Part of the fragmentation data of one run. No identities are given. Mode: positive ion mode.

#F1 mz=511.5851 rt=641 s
# over 33%
356.389, 357.393
# up to 8%
339.381

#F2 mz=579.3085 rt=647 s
# over 33%
301.141
# up to 8%
565.647

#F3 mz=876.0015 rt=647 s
# over 33%
575.504, 576.504, 577.518, 578.523, 602.522
# 8 to 33%
601.515, 603.534, 604.536, 690.647, 858.763
# up to 8%
564.639, 574.485, 840.751

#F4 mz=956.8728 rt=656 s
# over 33%
956.866
# 8 to 33%
655.568, 657.579, 871.779, 939.843
# up to 8%
315.269, 565.656, 566.649, 579.537, 599.504, 601.523, 603.536, 605.551, 607.567, 627.536, 629.532, 629.557, 631.572, 633.584, 659.597, 683.601, 921.833

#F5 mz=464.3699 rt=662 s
# over 33%
74.098, 464.370
# 8 to 33%
327.057, 343.022, 431.086
# up to 8%
88.114, 147.068, 149.020, 341.024, 342.995

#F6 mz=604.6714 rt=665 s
# over 33%
604.676
# 8 to 33%
594.682
# up to 8%
326.381, 587.406

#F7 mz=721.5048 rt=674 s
# over 33%
721.500
# 8 to 33%
606.560
# up to 8%
59.065, 370.348, 397.269, 451.217, 580.526, 623.494, 686.420, 719.179

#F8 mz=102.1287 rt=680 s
# over 33%
60.047, 102.127
# 8 to 33%
58.068, 60.083
# up to 8%
57.073, 72.082, 74.098

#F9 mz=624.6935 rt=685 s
# over 33%
301.329, 624.701
# 8 to 33%
300.327, 302.333
# up to 8%
620.707

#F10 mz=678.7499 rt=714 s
# over 33%
678.747
# 8 to 33%
272.294, 300.327
# up to 8%
133.088, 247.208, 291.232, 310.346, 314.340, 338.381, 340.393, 356.387, 661.455

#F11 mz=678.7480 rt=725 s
# over 33%
356.389, 678.748

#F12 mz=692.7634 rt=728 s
# over 33%
328.356, 413.266, 414.267, 692.763
# 8 to 33%
301.140, 302.144, 577.518
# up to 8%
300.328, 356.389, 370.403, 454.496, 538.588

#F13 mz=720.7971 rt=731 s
# over 33%
720.796
# 8 to 33%
272.294, 605.552
# up to 8%
300.325, 338.377, 340.390, 356.389, 579.533, 703.538

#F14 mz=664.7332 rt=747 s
# over 33%
664.732
# 8 to 33%
510.557, 576.643
# up to 8%
282.315, 300.327, 338.377, 439.200, 440.207, 495.263, 496.265, 551.328, 552.327, 552.346, 578.649, 594.653, 607.405, 608.395, 629.534, 647.540, 662.620

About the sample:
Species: Mus musculus
Treatment: high-fat diet plus streptozotocin
Strain: C57BL/6
Time: 24 weeks of age
Material: dorsal root ganglia
Study: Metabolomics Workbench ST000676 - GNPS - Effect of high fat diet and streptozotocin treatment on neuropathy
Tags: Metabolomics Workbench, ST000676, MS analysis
